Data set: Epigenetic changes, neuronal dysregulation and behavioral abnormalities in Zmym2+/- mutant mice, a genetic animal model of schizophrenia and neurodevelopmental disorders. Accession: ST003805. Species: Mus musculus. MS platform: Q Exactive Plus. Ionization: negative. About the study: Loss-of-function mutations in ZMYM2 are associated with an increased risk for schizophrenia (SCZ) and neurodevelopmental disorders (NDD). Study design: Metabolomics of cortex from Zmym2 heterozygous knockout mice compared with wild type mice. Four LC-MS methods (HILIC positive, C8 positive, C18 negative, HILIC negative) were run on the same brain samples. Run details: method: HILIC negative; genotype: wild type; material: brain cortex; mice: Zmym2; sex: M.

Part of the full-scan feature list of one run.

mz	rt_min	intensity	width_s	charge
450.094	4.25	4.5e5	17	-
124.999	4.26	1.3e6	2	-
73.030	4.26	3.0e5	11	-
72.993	4.27	3.4e5	3	-
157.012	4.27	2.7e5	5	-
381.085	4.27	2.6e5	6	-
117.019	4.27	1.3e6	7	1
181.051	4.27	4.4e5	6	1
239.015	4.27	1.8e5	4	-
123.992	4.28	1.1e6	1	1
71.014	4.28	9.8e5	8	-
74.025	4.28	1.6e5	7	-
217.033	4.29	7.0e5	5	-
72.993	4.30	3.3e5	2	-
95.997	4.30	1.8e5	12	-
201.997	4.30	1.7e5	8	-
106.981	4.30	1.2e5	3	-
135.039	4.30	1.2e5	6	-
123.992	4.30	1.1e6	2	-
135.036	4.30	6.7e5	3	-
94.981	4.30	4.7e5	1	-
109.041	4.31	1.2e5	9	-
124.999	4.32	1.3e6	2	-
94.981	4.32	5.9e5	2	-
97.988	4.33	5.0e5	7	-
143.992	4.33	2.7e5	14	-
390.102	4.33	1.6e5	4	1
330.081	4.33	1.2e5	3	-
131.083	4.34	5.4e5	1	-
169.012	4.34	1.8e5	6	-
87.009	4.35	1.3e6	4	-
111.020	4.35	5.6e5	5	1
155.046	4.35	3.5e5	4	-
305.024	4.35	1.9e5	10	-
419.064	4.35	1.8e5	9	-
136.937	4.35	1.2e5	5	-
170.046	4.35	4.6e5	5	-
73.029	4.35	2.5e5	2	-
94.981	4.36	6.9e5	2	-
124.007	4.36	2.9e5	1	-
290.089	4.37	1.4e5	6	1
119.035	4.37	1.3e5	5	-
155.010	4.37	6.8e5	37	-
130.087	4.37	2.3e5	1	-
390.073	4.37	1.7e5	10	-
169.963	4.37	1.6e5	9	1
234.922	4.37	1.5e5	10	-
76.970	4.37	7.7e5	3	-
94.981	4.38	7.2e5	4	-
142.999	4.38	4.0e5	3	-
193.054	4.38	3.0e5	12	-
188.971	4.38	2.0e5	11	-
123.992	4.38	1.0e6	2	-
155.947	4.38	8.7e5	12	-
232.925	4.39	1.3e6	11	-
146.966	4.39	8.9e5	9	-
391.070	4.39	5.8e5	11	-
176.043	4.39	4.5e5	11	-
124.007	4.39	3.4e5	2	-
119.017	4.39	3.1e5	13	-
187.973	4.39	3.0e5	10	-
246.941	4.39	2.9e5	9	-
122.976	4.39	2.6e5	4	-
73.029	4.39	2.5e5	1	-
292.892	4.39	2.0e5	11	-
433.297	4.40	3.7e5	69	-
285.047	4.40	3.1e5	11	-
259.013	4.40	2.2e5	6	-
136.937	4.40	1.7e5	5	-
132.086	4.40	1.3e5	9	-
170.960	4.40	1.2e5	10	-
233.925	4.40	2.0e5	10	-
74.025	4.40	1.2e5	5	-
390.255	4.40	1.2e5	18	-
130.087	4.41	2.6e5	13	-
142.999	4.41	4.3e5	2	-
73.030	4.41	2.5e5	2	-
123.992	4.42	1.0e6	2	-
156.944	4.42	6.0e5	12	-
200.990	4.42	2.8e5	11	-
124.007	4.42	2.8e5	1	-
253.021	4.42	2.6e5	11	-
156.078	4.43	2.7e5	9	-
124.999	4.43	1.2e6	2	-
255.108	4.43	5.7e5	8	-
76.970	4.44	8.5e5	3	-
73.030	4.44	2.5e5	1	-
124.007	4.44	2.5e5	2	-
283.069	4.44	1.1e6	4	1
122.976	4.45	2.5e5	3	-
136.937	4.46	1.3e5	3	-
173.958	4.46	8.6e5	12	1
123.992	4.47	1.0e6	3	-
129.019	4.47	4.4e5	3	-
363.075	4.47	3.8e5	12	-
124.007	4.47	1.9e5	6	-
97.988	4.48	4.5e5	6	1
75.009	4.49	5.4e5	3	-
129.019	4.49	5.1e5	2	-
191.020	4.49	3.1e5	20	-
122.976	4.49	2.9e5	3	-
436.079	4.49	2.0e5	13	-
78.959	4.49	1.3e5	1	-
362.078	4.49	1.3e5	10	-
142.999	4.50	5.5e5	5	-
99.009	4.50	4.4e5	7	-
101.024	4.50	3.7e5	11	1
99.006	4.50	3.3e5	7	-
273.026	4.50	3.0e5	5	-
147.030	4.50	2.1e5	17	-
76.970	4.50	8.1e5	3	-
324.093	4.50	4.0e5	7	-
293.176	4.50	1.5e5	47	-
437.075	4.51	6.4e5	15	-
73.030	4.51	2.5e5	2	-
295.020	4.51	2.0e5	6	-
110.985	4.51	1.4e5	5	-
377.024	4.52	3.5e5	6	-
142.999	4.53	5.6e5	2	-
76.970	4.53	9.6e5	2	-
569.067	4.53	3.0e5	4	-
78.959	4.53	1.4e5	4	-
129.019	4.54	5.1e5	3	1
101.024	4.54	3.7e5	2	-
154.062	4.54	3.6e5	11	-
358.016	4.54	2.5e5	5	-
459.027	4.54	2.2e5	7	-
437.045	4.54	2.1e5	7	1
272.600	4.54	2.0e5	6	-
273.473	4.54	1.3e5	6	-
438.079	4.54	1.2e5	13	1
151.026	4.55	6.6e5	1	-
124.999	4.55	9.7e5	1	-
115.004	4.56	1.0e6	3	-
97.988	4.56	3.9e5	2	-
142.999	4.56	1.3e6	2	-
123.992	4.57	8.8e5	3	-
76.970	4.57	8.3e5	2	-
94.981	4.57	8.0e5	8	-
75.009	4.57	2.3e5	2	-
124.999	4.58	1.1e6	2	-
99.009	4.58	8.2e5	5	1
124.988	4.58	1.9e5	8	-
142.999	4.58	1.4e6	1	-
111.020	4.58	5.9e5	16	1
99.006	4.58	3.6e5	4	-
122.976	4.58	2.9e5	4	-
73.029	4.58	2.6e5	1	-
337.078	4.58	1.4e5	7	1
101.024	4.59	4.0e5	6	-
257.987	4.59	2.7e5	7	-
169.963	4.60	1.6e5	11	-
136.937	4.60	1.7e5	4	-
181.010	4.60	1.5e5	14	-
76.970	4.61	8.8e5	3	-
208.073	4.61	1.7e5	10	-
124.007	4.61	1.7e5	2	-
285.047	4.61	2.7e5	11	-
123.992	4.61	9.3e5	3	-
131.083	4.61	5.5e5	2	-
99.006	4.61	4.0e5	2	-
73.030	4.61	3.1e5	2	-
246.941	4.61	2.9e5	10	-
254.961	4.61	2.7e5	27	-
305.024	4.61	1.9e5	14	-
232.925	4.62	1.3e6	14	-
173.958	4.62	9.8e5	15	-
155.947	4.62	9.6e5	15	-
146.966	4.62	6.6e5	8	-
156.944	4.62	6.0e5	14	-
97.988	4.62	4.0e5	2	-
122.976	4.62	3.6e5	1	-
187.973	4.62	3.1e5	10	1
130.087	4.62	2.4e5	2	-
124.007	4.62	1.5e5	1	-
143.021	4.62	1.3e5	30	-
113.022	4.62	1.3e5	14	-
141.012	4.62	1.2e5	7	-
76.970	4.62	7.7e5	1	-
253.021	4.62	2.9e5	10	-
75.009	4.62	2.4e5	2	-
310.077	4.62	2.2e5	4	-
94.981	4.63	7.4e5	3	-
223.020	4.63	4.0e5	14	1
193.054	4.63	2.7e5	10	-
127.001	4.63	2.5e5	14	-
200.990	4.63	2.4e5	9	-
233.924	4.63	2.0e5	14	-
122.976	4.64	3.2e5	2	-
123.992	4.64	8.9e5	2	-
124.999	4.64	1.1e6	2	-
99.009	4.64	5.2e5	7	-
131.083	4.64	4.3e5	3	-
97.988	4.64	3.9e5	4	-
174.955	4.65	6.8e5	15	-
176.043	4.65	4.6e5	12	-
73.030	4.65	2.9e5	2	-
234.922	4.65	1.4e5	12	-
263.013	4.65	1.3e5	14	-
87.009	4.66	1.0e6	9	-
